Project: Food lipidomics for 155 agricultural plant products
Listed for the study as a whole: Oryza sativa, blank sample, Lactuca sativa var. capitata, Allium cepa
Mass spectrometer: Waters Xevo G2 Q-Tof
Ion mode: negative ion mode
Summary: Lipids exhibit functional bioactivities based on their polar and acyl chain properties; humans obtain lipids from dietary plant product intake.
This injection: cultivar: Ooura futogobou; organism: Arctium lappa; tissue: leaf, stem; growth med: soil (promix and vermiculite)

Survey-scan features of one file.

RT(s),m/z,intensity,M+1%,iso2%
563,953.5281,5.8e2,-,-
563,939.5478,3.8e2,-,-
563,1431.0419,1.7e2,122,-
563,698.4737,2.5e2,-,-
563,136.0448,1.8e2,-,-
564,197.8062,4.4e2,-,-
564,130.0411,2.5e2,-,-
564,670.4489,3.8e2,-,-
564,136.0528,1.6e2,-,-
565,182.8398,4.9e2,-,-
565,734.4687,2.2e2,-,-
565,221.8434,1.5e2,-,-
565,134.0330,1.5e2,-,-
565,100.9341,3.7e2,-,-
565,146.9681,2.1e2,-,-
566,938.5433,3.7e2,-,-
566,1475.0511,2.2e2,-,-
566,673.4958,2.0e2,-,-
566,162.8404,1.8e2,-,-
566,758.4717,1.5e2,-,-
567,139.0056,1.5e2,-,-
567,195.8120,3.5e2,-,-
567,106.0434,2.1e2,-,-
567,322.7119,2.4e2,-,-
567,231.9303,1.7e2,-,-
568,158.9719,2.3e2,-,-
568,691.4454,2.1e2,-,-
568,694.4582,5.0e2,-,-
568,226.9005,1.8e2,-,-
568,197.8081,3.5e2,-,-
568,734.4544,2.9e2,-,-
569,199.8086,1.5e2,-,-
569,124.0508,2.8e2,-,-
569,951.5104,2.0e2,-,-
569,545.4944,1.9e2,-,-
569,318.7211,1.7e2,-,-
570,697.4789,4.9e2,-,-
570,146.9641,2.5e2,-,-
570,181.9408,2.1e2,-,-
570,973.8703,2.1e2,84,-
570,672.4648,4.7e2,-,-
570,144.8828,4.1e2,-,-
570,952.5199,1.9e2,-,-
571,756.4217,1.7e2,-,-
571,937.5458,3.6e2,-,-
572,939.5230,1.5e2,-,-
572,673.4713,3.0e2,-,-
572,430.6269,2.0e2,-,-
572,755.4230,1.6e2,-,-
572,195.8155,2.0e2,-,-
573,938.5388,4.0e2,-,-
573,142.8853,1.9e2,-,-
573,127.0528,2.4e2,-,-
573,106.0407,2.3e2,-,-
573,288.7531,2.2e2,-,-
574,109.0371,3.9e2,-,-
574,322.7165,3.0e2,-,-
574,937.5336,2.2e2,-,-
574,791.4142,1.8e2,-,-
574,758.4494,2.1e2,-,-
574,187.9400,1.7e2,-,-
575,763.4577,2.2e2,-,-
575,672.4650,5.6e2,-,-
575,694.4500,3.0e2,-,-
575,158.9765,4.6e2,-,-
575,136.0528,1.5e2,-,-
576,870.6226,2.6e2,-,-
576,670.4552,2.6e2,-,-
576,673.4596,4.0e2,-,-
576,694.4584,3.6e2,-,-
576,123.0526,3.8e2,-,-
576,100.9322,2.6e2,-,-
576,691.4355,2.5e2,-,-
577,669.4439,5.6e2,-,-
577,734.4640,2.2e2,-,-
577,146.8809,1.7e2,-,-
577,938.5387,2.9e2,-,-
577,320.7115,2.3e2,-,-
577,127.0508,1.7e2,-,-
577,988.8606,1.9e2,-,-
577,146.9653,2.6e2,-,-
577,951.5121,2.2e2,-,-
577,112.9982,1.6e2,-,-
578,110.0422,2.2e2,-,-
578,136.0574,1.7e2,-,-
578,937.5304,3.8e2,-,-
579,322.7124,2.2e2,-,-
579,952.5196,1.7e2,-,-
579,697.4721,4.7e2,-,-
579,673.4808,2.4e2,-,-
579,322.7217,1.9e2,-,-
579,1005.8448,2.1e2,-,-
579,139.0059,1.7e2,-,-
580,485.2861,3.0e2,-,-
580,670.4575,2.6e2,-,-
580,138.0201,1.8e2,-,-
580,756.4356,1.6e2,-,-
580,1004.8482,4.4e2,-,-
581,142.8842,2.4e2,-,-
581,125.0379,2.3e2,-,-
581,182.8373,1.6e2,-,-
581,123.0561,3.6e2,-,-
581,939.5361,1.7e2,-,-
581,100.9339,5.7e2,-,-
581,780.4639,2.0e2,-,-
582,697.4799,3.1e2,-,-
582,124.0537,1.9e2,-,-
582,938.5405,2.9e2,-,-
582,120.0530,1.7e2,-,-
582,952.5154,1.6e2,70,-
583,815.4192,1.6e2,-,-
583,320.7219,3.2e2,-,-
583,123.0500,2.6e2,-,-
584,1004.8409,4.2e2,-,-
584,770.4287,2.1e2,-,-
584,112.9992,3.9e2,-,-
584,106.0415,2.0e2,-,-
584,148.0546,1.8e2,-,-
584,672.4813,6.1e2,-,-
584,669.4439,3.7e2,-,-
584,951.5201,2.3e2,-,-
584,769.4457,2.1e2,-,-
585,127.0509,1.8e2,-,-
585,758.4619,3.0e2,-,-
585,158.9775,2.5e2,-,-
585,142.8810,5.0e2,-,-
585,694.4562,4.6e2,-,-
585,791.4144,1.6e2,-,-
586,144.8830,3.0e2,-,-
586,769.4183,2.0e2,-,-
586,199.8058,1.5e2,-,-
586,1029.8798,2.1e2,-,-
586,698.4832,2.2e2,-,-
586,162.8387,1.6e2,-,-
586,769.4348,1.6e2,-,-
587,670.4622,3.3e2,-,-
587,952.5161,3.3e2,-,-
587,146.9710,1.6e2,-,-
587,134.0353,3.6e2,-,-
587,158.9729,3.3e2,-,-
587,123.0591,2.1e2,-,-
588,322.7124,2.8e2,-,-
588,691.4327,1.9e2,-,-
588,187.9449,2.4e2,-,-
588,136.0552,1.5e2,-,-
588,106.0415,1.6e2,-,-
588,144.8805,3.9e2,-,-
588,729.4215,2.5e2,-,-
589,123.0550,3.4e2,-,-
589,137.0115,2.5e2,-,-
589,142.8804,5.0e2,-,-
589,694.4479,4.4e2,-,-
589,938.5341,2.4e2,-,-
589,939.5257,1.6e2,-,-
589,150.0704,2.4e2,-,-
590,112.9988,1.7e2,-,-
590,182.8380,1.5e2,-,-
590,127.0518,1.5e2,-,-
591,696.4593,6.4e2,-,-
591,144.8791,4.5e2,-,-
591,756.4440,1.5e2,-,-
591,937.5317,5.4e2,-,-
591,158.9726,4.6e2,-,-
591,123.0530,2.0e2,-,-
592,669.4378,4.9e2,-,-
593,952.5287,3.9e2,-,-
593,157.9315,2.6e2,-,-
593,197.8079,2.6e2,-,-
593,142.8824,2.3e2,-,-
593,953.5309,4.6e2,58,-
593,127.0522,3.0e2,-,-
593,1004.8368,1.8e2,-,-
594,697.4882,4.0e2,-,-
594,169.8775,1.5e2,-,-
594,692.4351,1.7e2,-,-
594,670.4588,2.6e2,-,-
594,120.0558,2.0e2,-,-
594,226.8947,1.7e2,-,-
595,673.4889,3.8e2,-,-
595,669.4573,4.4e2,-,-
595,146.8809,1.6e2,-,-
595,694.4503,4.5e2,-,-
596,320.7172,3.4e2,-,-
596,106.0413,2.0e2,-,-
596,1002.8324,1.6e2,-,-
596,758.4583,3.7e2,-,-
596,124.0484,3.4e2,-,-
596,673.4713,2.5e2,-,-
596,669.4478,6.5e2,-,-
596,734.4462,1.6e2,-,-
596,951.5299,5.0e2,-,-
596,138.0215,1.7e2,-,-
597,142.8819,3.0e2,-,-
597,754.4226,2.1e2,-,-
597,182.8337,1.6e2,-,-
598,197.8113,2.8e2,-,-
598,320.7193,2.1e2,-,-
598,106.0436,3.1e2,-,-
598,698.4840,2.7e2,-,-
598,318.7167,2.3e2,-,-
598,123.0551,2.3e2,-,-
598,158.9757,3.5e2,-,-
598,1052.8811,1.8e2,-,-
598,136.0533,1.6e2,-,-
599,187.9415,1.9e2,-,-
599,669.4591,6.0e2,39,-
599,157.9329,2.2e2,-,-
599,322.7187,3.1e2,-,-
599,124.0539,2.5e2,-,-
599,769.4331,2.3e2,-,-
600,148.0522,2.8e2,-,-
600,182.8380,2.3e2,-,-
600,109.0430,4.6e2,-,-
600,127.0531,2.5e2,-,-
600,691.4323,1.8e2,-,-
600,939.5497,3.8e2,-,-
600,144.8814,3.8e2,-,-
600,952.5307,2.2e2,-,-
601,197.8099,2.2e2,-,-
601,951.5091,5.2e2,-,-
601,100.9350,4.2e2,-,-
601,158.9758,3.5e2,-,-
601,142.8819,2.8e2,-,-
601,127.0493,2.0e2,-,-
601,694.4528,2.6e2,-,-
601,139.0504,2.0e2,-,-
601,123.0580,3.8e2,-,-
601,673.4739,2.7e2,-,-
601,134.0374,2.1e2,-,-
602,697.4848,4.7e2,-,-
602,151.0530,2.2e2,-,-
602,937.5315,5.6e2,-,-
602,951.4929,2.5e2,-,-
602,146.9683,1.7e2,-,-
603,938.5377,3.5e2,-,-
603,199.8082,2.3e2,-,-
603,670.4599,1.7e2,-,-
603,320.7190,4.7e2,-,-
603,669.4441,3.9e2,-,-
603,144.8870,2.6e2,-,-
603,142.8861,2.3e2,-,-
603,485.2871,2.1e2,-,-
603,136.0500,1.8e2,-,-
604,195.8156,4.2e2,-,-
604,1473.9565,3.0e2,-,-
604,139.0093,2.2e2,-,-
604,123.0551,1.9e2,-,-
604,939.5380,2.4e2,-,-
604,699.4958,2.1e2,-,-
605,100.9323,3.1e2,-,-
605,195.8061,2.1e2,-,-
605,158.9762,5.2e2,-,-
605,769.4223,1.5e2,-,-
605,106.0431,2.3e2,-,-
605,134.0342,2.0e2,-,-
605,377.2727,1.6e2,-,-
606,106.0391,2.5e2,-,-
606,780.4363,1.7e2,-,-
607,139.0044,3.4e2,-,-
607,157.9301,3.3e2,-,-
607,673.4905,2.0e2,-,-
607,322.7123,1.7e2,-,-
607,669.4565,5.7e2,-,-
607,758.4553,3.0e2,-,-
607,112.9963,1.7e2,-,-
607,734.4637,1.7e2,-,-
608,669.4436,4.3e2,-,-
608,100.9356,4.0e2,-,-
608,106.0396,2.0e2,-,-
609,939.5532,3.5e2,-,-
609,694.4465,2.6e2,-,-
609,691.4175,2.1e2,-,-
609,952.5207,4.9e2,-,-
609,187.9415,3.1e2,-,-
609,1030.8574,5.0e2,-,-
609,324.7094,2.0e2,-,-
610,142.8846,3.6e2,-,-
610,199.8059,2.1e2,-,-
610,696.4690,5.4e2,-,-
610,673.4646,1.8e2,-,-
610,127.0491,4.5e2,-,-
611,951.5125,4.1e2,-,-
611,137.0335,2.1e2,-,-
611,769.4298,1.9e2,-,-
611,729.4135,1.7e2,-,-
611,136.0563,1.6e2,-,-
611,138.0174,1.4e2,-,-
611,139.0065,5.5e2,-,-
611,778.4290,1.8e2,-,-
611,691.4500,1.5e2,-,-
611,953.5000,1.5e2,-,-
611,158.9761,4.4e2,-,-
611,939.5285,2.6e2,-,-
612,146.9646,2.6e2,-,-
612,119.9451,1.5e2,-,-
612,758.4716,4.2e2,-,-
612,320.7168,4.1e2,-,-
612,145.0516,1.6e2,-,-
612,694.4551,4.7e2,-,-
612,142.8823,2.7e2,-,-
612,1032.8767,2.0e2,-,-
613,739.4718,1.5e2,-,-
613,106.0427,2.0e2,-,-
613,100.9336,3.6e2,-,-
613,187.9367,2.0e2,-,-
614,144.8837,4.5e2,-,-
614,734.4660,2.5e2,-,-
614,121.0390,2.2e2,-,-
614,123.0536,2.0e2,-,-
615,669.4453,3.4e2,-,-
615,146.9668,3.4e2,-,-
615,485.2833,1.5e2,-,-
615,195.8100,2.8e2,-,-
615,952.5282,2.4e2,-,-
616,672.4714,5.2e2,-,-
616,758.4501,2.5e2,-,-
617,100.9324,4.4e2,-,-
617,187.9413,3.9e2,-,-
617,691.4353,2.5e2,-,-
617,697.4786,3.8e2,-,-
617,124.0508,2.8e2,-,-
617,146.8790,2.6e2,-,-
618,134.0398,2.6e2,-,-
618,755.4248,1.6e2,-,-
618,753.4087,1.6e2,-,-
618,694.4532,4.7e2,-,-
618,123.0598,2.4e2,-,-
618,938.5409,3.1e2,-,-
618,696.4549,2.7e2,-,-
618,691.4271,1.7e2,-,-
618,127.0521,1.9e2,-,-
618,148.0501,1.7e2,-,-
619,142.8787,4.1e2,-,-
619,756.4390,1.8e2,-,-
619,939.5223,1.8e2,-,-
619,158.9725,3.7e2,-,-
619,157.9285,1.9e2,-,-
619,219.8471,1.8e2,-,-
620,320.7158,2.8e2,-,-
620,698.4795,2.4e2,-,-
620,123.0535,1.8e2,-,-
621,142.8828,4.2e2,-,-
621,938.5257,3.8e2,-,-
621,127.0511,1.6e2,-,-
621,158.9779,4.7e2,-,-
621,793.4392,2.8e2,-,-
622,791.4146,2.6e2,-,-
622,158.9735,3.9e2,-,-
623,951.5207,3.1e2,-,-
623,670.4614,3.8e2,-,-
623,485.2985,2.2e2,-,-
623,430.6241,2.1e2,-,-
624,182.8369,1.6e2,-,-
624,669.4509,4.0e2,-,-
624,734.4683,2.0e2,-,-
624,142.8833,4.3e2,-,-
624,320.7137,2.6e2,-,-
624,139.0096,2.1e2,-,-
624,107.0284,1.4e2,-,-
624,148.0519,1.6e2,-,-
624,696.4703,5.8e2,-,-
624,100.9301,2.9e2,-,-
624,286.7538,2.0e2,-,-
624,146.9628,1.9e2,-,-
625,951.5152,1.9e2,-,-
625,938.5512,1.8e2,-,-
625,780.4621,1.7e2,-,-
625,144.8837,2.2e2,-,-
625,753.4074,1.6e2,-,-
626,219.8448,1.9e2,-,-
626,937.5318,5.1e2,-,-
626,1079.9032,1.7e2,63,-
626,187.9420,1.7e2,-,-
626,691.4274,2.4e2,-,-
627,696.4646,4.0e2,-,-
627,106.0411,2.9e2,-,-
627,320.7158,2.6e2,-,-
627,195.8103,2.3e2,-,-
628,197.8066,2.9e2,-,-
628,142.8833,2.5e2,-,-
628,791.4113,2.0e2,-,-
628,758.4637,1.6e2,-,-
628,123.0564,3.6e2,-,-
628,124.0532,1.8e2,-,-
628,100.9335,4.4e2,-,-
629,139.0045,2.1e2,-,-
629,322.7161,2.8e2,-,-
629,670.4458,1.7e2,-,-
629,938.5324,3.5e2,51,-
629,201.9599,1.6e2,-,-
629,134.0352,1.5e2,-,-
629,146.9632,2.1e2,-,-
629,127.0506,1.6e2,-,-
630,120.0539,3.7e2,-,-
630,137.0065,2.8e2,-,-
630,142.8795,2.7e2,-,-
630,130.0424,1.5e2,-,-
630,106.0397,2.2e2,-,-
630,756.4374,2.5e2,-,-
631,201.9557,1.6e2,-,-
